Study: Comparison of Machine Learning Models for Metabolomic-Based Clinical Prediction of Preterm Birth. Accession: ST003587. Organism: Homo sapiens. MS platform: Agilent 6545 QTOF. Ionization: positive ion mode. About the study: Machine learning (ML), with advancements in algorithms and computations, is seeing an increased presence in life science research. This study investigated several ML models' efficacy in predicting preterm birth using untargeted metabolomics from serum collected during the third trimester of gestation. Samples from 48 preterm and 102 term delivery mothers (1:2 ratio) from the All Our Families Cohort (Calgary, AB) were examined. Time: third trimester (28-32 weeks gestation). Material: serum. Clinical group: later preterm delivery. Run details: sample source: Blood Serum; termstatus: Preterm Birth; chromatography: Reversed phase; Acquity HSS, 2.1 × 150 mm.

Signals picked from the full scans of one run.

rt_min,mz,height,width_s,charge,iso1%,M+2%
10.04,160.956,3.4e2,4,-,-,-
10.05,203.971,2.9e2,5,-,-,-
10.07,505.309,3.3e2,6,-,-,-
10.07,468.798,1.4e3,12,2,34,-
10.07,607.383,9.9e2,12,2,65,-
10.07,145.955,2.7e2,3,-,-,-
10.08,429.142,7.1e2,5,-,-,-
10.08,465.819,6.7e2,10,-,-,-
10.08,182.961,3.7e2,8,-,-,-
10.08,279.155,3.5e2,2,-,-,-
10.08,279.194,4.0e2,3,-,-,-
10.08,325.200,2.8e2,3,-,-,-
10.08,100.076,2.7e2,3,-,-,-
10.09,329.207,5.5e2,8,-,-,-
10.09,202.591,2.8e2,3,-,-,-
10.10,466.320,3.6e2,7,-,-,-
10.10,604.905,3.5e2,8,-,-,-
10.11,467.260,6.7e2,7,-,-,-
10.11,295.643,7.0e2,6,-,-,-
10.11,269.643,5.3e2,5,-,-,-
10.11,618.245,4.3e2,6,-,-,-
10.11,349.059,2.7e2,2,-,-,-
10.12,526.303,4.1e2,3,-,-,-
10.12,457.306,3.7e2,11,-,-,-
10.12,654.295,3.5e2,2,-,-,-
10.12,277.631,3.4e2,5,-,-,-
10.12,318.117,3.2e2,3,-,-,-
10.12,71.990,2.9e2,5,-,-,-
10.12,296.145,6.6e2,7,-,-,-
10.12,524.298,6.1e2,5,-,-,-
10.12,765.987,5.8e2,3,2,96,-
10.12,595.255,5.7e2,5,-,-,-
10.12,534.292,3.6e2,3,-,-,-
10.13,276.633,7.1e2,7,2,47,-
10.13,991.669,6.6e2,4,1,49,-
10.13,598.274,3.6e2,6,-,-,-
10.13,522.794,3.5e2,2,-,-,-
10.13,580.291,1.3e3,7,1,28,-
10.13,540.315,4.7e2,4,-,-,-
10.13,356.527,4.1e2,3,-,-,-
10.13,525.296,3.5e2,2,-,-,-
10.14,597.280,1.0e3,6,-,-,-
10.14,313.670,3.9e2,4,-,-,-
10.14,583.394,2.7e2,2,-,-,-
10.14,309.182,1.5e3,4,-,-,-
10.14,585.370,1.2e3,14,-,-,-
10.15,267.172,9.5e2,4,-,-,-
10.15,98.984,5.5e2,6,-,-,-
10.15,445.312,4.5e2,5,-,-,-
10.15,292.654,1.2e3,5,2,36,-
10.15,298.144,1.0e3,6,-,-,-
10.15,280.171,3.8e2,4,-,-,-
10.15,312.229,3.2e2,2,-,-,-
10.15,435.292,2.8e2,5,-,-,-
10.16,298.177,6.1e2,4,-,-,-
10.16,309.622,4.8e2,6,-,-,-
10.16,582.893,4.0e2,10,-,-,-
10.16,586.373,3.6e2,7,-,-,-
10.16,310.184,3.2e2,3,-,-,-
10.18,585.872,9.5e2,13,-,-,-
10.18,869.578,4.1e2,12,-,-,-
10.18,635.432,1.5e3,10,1,34,-
10.19,212.053,4.3e2,4,-,-,-
10.20,475.960,3.5e2,5,-,-,-
10.21,447.287,3.9e2,9,-,-,-
10.22,140.951,7.2e2,79,-,-,-
10.22,443.806,5.2e2,13,-,-,-
10.23,127.073,4.5e2,25,-,-,-
10.23,70.494,3.4e2,4,-,-,-
10.24,560.879,4.8e2,13,-,-,-
10.24,90.976,4.1e2,8,-,-,-
10.25,563.357,1.7e3,13,2,59,-
10.25,319.223,6.7e2,7,-,-,-
10.25,269.208,4.0e2,7,-,-,-
10.25,412.319,2.9e2,2,-,-,-
10.26,544.335,8.4e2,5,-,-,-
10.26,523.357,4.8e2,5,-,-,-
10.26,138.980,4.2e2,19,-,-,-
10.26,542.347,3.9e2,11,-,-,-
10.26,313.234,3.2e2,3,-,-,-
10.26,85.941,2.9e2,2,-,-,-
10.27,425.275,3.1e2,7,-,-,-
10.27,280.654,7.4e2,5,2,44,-
10.27,139.987,3.6e2,8,-,-,-
10.27,552.365,2.8e2,6,-,-,-
10.27,680.931,2.7e2,3,-,-,-
10.28,91.007,1.1e3,221,-,-,-
10.29,287.197,1.2e3,4,-,-,-
10.29,243.135,6.8e2,5,-,-,-
10.29,114.956,2.7e2,2,-,-,-
10.29,680.431,4.1e2,9,-,-,-
10.29,64.015,3.4e2,6,-,-,-
10.29,117.959,2.7e2,3,-,-,-
10.30,204.138,8.4e2,5,-,-,-
10.31,203.599,4.3e2,2,-,-,-
10.31,825.552,6.1e2,11,-,-,-
10.33,214.917,3.4e2,5,-,-,-
10.33,665.443,2.7e2,2,-,-,-
10.33,538.866,5.7e2,13,2,55,-
10.33,293.207,3.6e2,8,-,-,-
10.34,480.307,1.4e3,4,-,-,-
10.34,592.409,4.3e2,7,-,-,-
10.34,421.793,4.2e2,10,-,-,-
10.34,412.319,3.0e2,1,-,-,-
10.34,826.555,2.9e2,3,-,-,-
10.34,331.223,2.8e2,2,-,-,-
10.34,658.417,5.3e2,13,2,78,-
10.34,621.415,5.2e2,4,-,-,-
10.35,541.846,1.1e3,13,-,-,-
10.35,502.288,4.8e2,3,-,-,-
10.35,100.075,4.0e2,2,-,-,-
10.35,259.631,4.4e2,5,-,-,-
10.35,481.310,4.4e2,3,-,-,-
10.35,70.494,3.8e2,8,-,-,-
10.36,591.406,1.2e3,9,-,-,-
10.36,178.088,8.4e2,3,-,-,-
10.36,438.296,8.2e2,4,-,-,-
10.36,140.995,2.7e2,3,-,-,-
10.36,460.277,3.3e2,4,-,-,-
10.37,124.964,8.6e2,219,-,-,-
10.37,577.390,7.2e2,3,-,-,-
10.38,194.593,1.5e3,4,2,25,-
10.38,399.175,3.7e2,2,-,-,-
10.38,402.759,5.7e2,13,-,-,-
10.38,249.183,5.7e2,5,-,-,-
10.38,203.971,4.0e2,9,-,-,-
10.38,145.955,3.1e2,10,-,-,-
10.39,517.355,3.6e2,9,-,-,-
10.39,533.364,1.2e3,3,-,-,-
10.39,519.832,1.1e3,13,2,53,-
10.39,126.963,3.3e2,6,-,-,-
10.40,782.529,3.4e2,8,-,-,-
10.41,365.135,1.1e3,4,-,-,-
10.41,531.351,7.7e2,3,-,-,-
10.41,285.153,7.0e2,4,2,54,-
10.41,100.076,3.2e2,2,-,-,-
10.41,513.339,2.8e2,2,-,-,-
10.41,263.198,6.1e2,11,-,-,-
10.42,489.338,1.7e3,4,1,26,-
10.42,402.258,1.3e3,12,-,-,-
10.42,285.202,4.6e2,3,-,-,-
10.43,781.526,8.4e2,12,-,-,-
10.43,636.404,8.0e2,11,2,59,-
10.43,508.338,4.1e2,11,-,-,-
10.43,85.941,3.3e2,4,-,-,-
10.43,516.853,6.3e2,11,-,-,-
10.43,484.384,3.2e2,2,-,-,-
10.44,247.227,3.8e2,3,-,-,-
10.45,290.638,5.8e2,6,-,-,-
10.46,104.107,7.8e2,4,-,-,-
10.46,250.178,3.2e2,8,-,-,-
10.46,623.296,3.4e2,3,-,-,-
10.47,331.223,6.2e2,7,-,-,-
10.47,606.306,3.5e2,5,-,-,-
10.48,289.640,8.1e2,6,2,49,-
10.48,480.343,3.8e2,3,-,-,-
10.48,629.314,3.0e2,2,-,-,-
10.48,319.223,3.0e2,5,-,-,-
10.49,611.913,3.5e2,5,-,-,-
10.49,545.379,7.3e2,4,1,41,-
10.49,459.293,7.3e2,3,-,-,-
10.49,277.179,5.2e2,3,-,-,-
10.49,498.321,3.9e2,12,-,-,-
10.49,476.319,3.9e2,4,-,-,-
10.49,486.326,3.7e2,9,-,-,-
10.49,300.090,3.3e2,2,-,-,-
10.49,377.171,2.9e2,3,-,-,-
10.50,315.134,1.8e3,4,-,-,-
10.50,575.332,1.3e3,3,1,30,-
10.50,161.096,9.9e2,3,-,-,-
10.50,249.124,5.4e2,4,-,-,-
10.50,90.976,4.4e2,33,-,-,-
10.50,203.106,4.2e2,2,-,-,-
10.50,504.347,3.6e2,4,-,-,-
10.50,367.148,3.5e2,3,-,-,-
10.50,259.064,3.5e2,3,-,-,-
10.50,614.391,9.8e2,13,-,-,-
10.50,199.093,8.6e2,4,-,-,-
10.50,178.580,2.8e2,2,-,-,-
10.51,57.069,4.9e2,4,-,-,-
10.52,494.840,7.0e2,11,-,-,-
10.52,482.358,5.3e2,7,-,-,-
10.52,96.960,2.7e2,2,-,-,-
10.53,547.380,7.2e2,8,-,-,-
10.53,283.188,3.9e2,4,-,-,-
10.53,140.995,3.1e2,5,-,-,-
10.54,614.892,7.2e2,10,-,-,-
10.55,126.964,3.2e2,9,-,-,-
10.55,147.031,4.1e2,7,-,-,-
10.55,64.016,3.6e2,5,-,-,-
10.55,495.342,3.6e2,7,-,-,-
10.56,738.503,4.3e2,9,-,-,-
10.57,380.245,4.7e2,9,-,-,-
10.57,737.500,1.1e3,10,-,-,-
10.59,298.345,4.3e2,26,-,-,-
10.59,593.381,3.2e2,5,-,-,-
10.59,225.911,2.7e2,5,-,-,-
10.59,92.503,6.6e2,141,-,-,-
10.59,397.197,5.6e2,5,-,-,-
10.59,85.941,3.4e2,7,-,-,-
